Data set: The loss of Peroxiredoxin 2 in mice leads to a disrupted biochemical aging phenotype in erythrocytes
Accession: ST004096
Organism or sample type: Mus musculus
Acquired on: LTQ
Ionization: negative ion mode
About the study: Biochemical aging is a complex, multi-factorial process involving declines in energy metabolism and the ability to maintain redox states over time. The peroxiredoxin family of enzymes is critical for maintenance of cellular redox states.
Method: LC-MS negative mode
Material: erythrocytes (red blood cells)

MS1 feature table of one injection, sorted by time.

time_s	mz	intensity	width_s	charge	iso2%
248	111.3	4.7e3	5	-	-
248	649.2	1.1e3	2	-	-
248	731.8	1.1e3	2	-	-
249	281.2	8.1e3	4	1	-
249	316.4	2.3e3	9	-	-
249	434.3	1.6e3	5	-	-
249	404.4	1.3e3	6	-	-
249	369.1	1.2e3	6	-	-
249	345.8	1.1e3	4	-	-
249	396.2	1.6e3	5	-	-
249	296.3	1.2e3	4	-	-
250	162.1	4.1e3	4	-	-
250	421.9	3.1e3	4	1	-
250	315.0	2.5e3	3	-	-
250	272.7	1.9e3	15	-	-
250	392.2	1.7e3	5	-	-
250	196.1	1.5e3	4	-	-
250	246.9	1.4e3	7	-	-
250	372.9	1.4e3	5	-	-
250	258.6	1.2e3	2	-	-
250	403.4	1.1e3	3	-	-
250	586.5	1.1e3	3	-	-
250	452.6	1.3e3	5	-	-
250	497.6	1.1e3	2	-	-
250	236.2	1.1e3	5	-	-
250	659.2	1.0e3	4	-	-
250	376.5	1.0e3	2	-	-
251	312.9	9.5e3	3	-	-
251	456.3	1.7e3	8	-	-
251	194.2	1.6e3	9	-	-
251	443.9	1.2e3	5	-	-
251	449.6	1.1e3	4	-	-
251	538.0	1.0e3	6	1	-
251	314.3	2.3e3	4	-	-
251	417.7	2.0e3	5	-	-
251	264.5	1.7e3	7	-	-
251	512.1	1.6e3	3	-	-
251	349.6	1.2e3	2	-	-
251	367.3	1.2e3	5	-	-
251	545.2	1.1e3	6	-	-
251	446.9	1.1e3	6	-	-
251	439.2	1.0e3	5	-	-
252	373.3	1.8e3	3	-	-
252	456.6	1.6e3	1	-	-
252	433.1	1.3e3	3	-	-
252	500.0	1.2e3	5	-	-
252	313.2	4.9e3	2	-	-
252	524.3	1.8e3	7	-	-
252	350.6	1.7e3	7	-	-
252	673.3	1.5e3	3	-	-
252	405.2	1.4e3	5	-	-
252	303.6	1.1e3	5	-	-
252	417.1	1.1e3	6	-	-
253	502.1	3.4e3	3	-	-
253	484.7	1.5e3	11	-	-
253	395.6	1.4e3	7	-	-
253	639.6	1.2e3	4	-	-
253	544.5	1.0e3	11	-	-
254	333.8	3.0e3	6	-	-
254	462.4	1.3e3	14	-	-
254	416.5	1.2e3	4	-	-
254	407.6	1.2e3	10	-	-
254	516.4	1.1e3	4	-	-
254	439.9	2.3e3	3	-	-
254	326.8	1.6e3	4	-	-
254	458.9	1.5e3	6	-	-
254	502.3	2.3e3	11	-	-
254	246.0	1.6e3	12	-	-
254	343.2	1.5e3	4	-	-
254	523.8	1.4e3	6	-	-
254	424.7	1.2e3	6	-	-
254	493.0	9.8e2	3	-	-
255	312.4	3.7e3	8	-	-
255	387.7	1.8e3	2	-	-
255	373.5	1.6e3	5	-	-
255	259.0	1.1e3	7	-	-
255	370.6	1.9e3	13	-	-
255	429.5	1.2e3	6	-	-
255	451.1	1.2e3	4	-	-
255	194.4	1.2e3	2	-	-
255	413.5	1.2e3	7	-	-
255	515.2	9.8e2	6	-	-
256	655.0	1.1e3	5	-	-
256	478.8	1.1e3	8	-	-
256	463.7	1.1e3	7	-	-
256	560.2	1.0e3	5	-	-
256	303.1	1.0e3	3	-	-
256	345.7	1.8e3	3	-	-
256	522.8	1.1e3	3	-	-
256	475.9	1.1e3	4	-	-
256	426.6	1.1e3	3	-	-
256	575.7	1.1e3	2	1	-
257	253.2	9.0e3	3	-	-
257	196.2	1.9e3	5	-	-
257	194.1	1.2e3	5	-	-
257	531.1	1.1e3	5	-	-
257	655.3	1.1e3	4	-	-
257	658.6	1.0e3	4	-	-
257	384.6	1.0e3	4	-	-
257	197.1	4.5e3	2	-	-
257	448.4	1.2e3	7	-	-
257	327.2	1.0e3	3	-	-
257	437.7	1.0e3	3	-	-
257	390.6	1.0e3	4	-	-
257	624.5	1.0e3	4	-	-
258	328.8	2.6e3	4	-	-
258	446.5	1.0e3	6	-	-
258	396.5	1.9e3	7	-	-
258	434.5	1.6e3	4	-	-
258	267.1	1.6e3	11	-	-
258	607.9	1.1e3	4	-	-
258	513.9	1.0e3	2	-	-
259	252.0	1.8e3	5	-	-
259	224.1	1.8e3	2	-	-
259	349.0	1.5e3	3	-	-
259	389.0	1.4e3	3	-	-
259	454.5	1.3e3	5	-	-
259	362.2	1.2e3	4	-	-
259	471.3	1.1e3	2	-	-
259	669.3	1.0e3	4	-	-
259	394.3	2.8e3	2	1	-
259	222.1	2.1e3	4	-	-
259	386.9	1.6e3	7	-	-
259	436.6	1.5e3	5	-	-
259	460.7	1.4e3	7	-	-
259	350.2	1.4e3	5	-	-
259	246.1	1.3e3	3	-	-
259	428.8	1.3e3	9	-	-
259	326.4	1.1e3	5	-	-
260	394.0	2.0e3	5	-	-
260	328.3	1.4e3	11	-	-
260	459.5	1.3e3	4	-	-
260	308.5	1.2e3	19	-	-
260	467.6	1.2e3	3	-	-
260	307.3	1.2e3	3	-	-
260	369.3	2.8e3	2	-	-
260	273.0	1.6e3	6	-	-
260	407.7	1.5e3	5	-	-
260	246.9	1.3e3	3	-	-
260	439.6	1.3e3	2	-	-
260	332.7	1.2e3	5	-	-
260	476.3	1.2e3	12	-	-
260	416.3	5.1e3	2	-	-
261	429.9	1.2e3	9	-	-
261	414.3	1.2e3	7	-	-
261	451.4	1.1e3	8	-	-
261	444.7	1.1e3	8	-	-
261	403.9	1.0e3	3	-	-
261	261.2	2.9e3	3	-	-
261	398.4	1.8e3	6	-	-
261	433.5	1.5e3	5	-	-
261	435.5	1.3e3	5	-	-
261	453.9	9.9e2	2	-	-
262	270.4	4.0e3	2	-	-
262	455.5	1.8e3	2	-	-
262	619.1	1.6e3	4	1	-
262	365.4	1.4e3	3	-	-
262	322.9	1.1e3	4	-	-
262	339.2	1.0e3	4	-	-
262	641.1	1.0e3	5	-	-
262	271.1	3.2e3	3	-	-
262	618.1	2.3e3	3	-	-
262	258.8	2.0e3	3	-	-
262	331.5	1.1e3	11	-	-
262	272.2	1.1e3	4	-	-
262	472.2	9.9e2	4	-	-
263	248.1	2.4e3	3	-	-
263	328.9	2.3e3	3	-	-
263	250.2	2.1e3	7	-	-
263	373.2	1.7e3	7	-	-
263	286.4	1.6e3	4	-	-
263	237.0	1.6e3	4	-	-
263	345.6	1.5e3	4	-	-
263	310.3	1.2e3	2	-	-
263	443.3	1.2e3	3	-	-
263	489.5	1.1e3	4	-	-
263	514.3	1.1e3	5	-	-
263	399.2	2.1e3	3	-	-
263	326.8	1.6e3	4	-	-
263	397.9	1.3e3	4	-	-
263	449.7	1.2e3	5	-	-
263	344.5	1.1e3	11	-	-
263	490.1	1.0e3	8	-	-
263	463.4	1.0e3	3	-	-
263	296.2	9.9e2	16	-	-
264	228.3	5.0e3	5	-	-
264	550.3	1.1e3	3	-	-
264	624.0	1.1e3	5	-	-
264	670.3	9.8e2	3	-	-
264	225.1	2.4e3	5	-	-
264	265.0	1.9e3	11	-	-
264	306.8	1.6e3	6	-	-
264	425.7	1.3e3	2	-	-
264	303.9	1.2e3	11	-	-
264	454.4	1.2e3	10	-	-
264	483.0	1.1e3	6	-	-
264	590.6	1.0e3	7	-	-
264	366.7	1.0e3	5	-	-
265	344.1	1.2e3	10	-	-
265	624.9	1.2e3	5	-	-
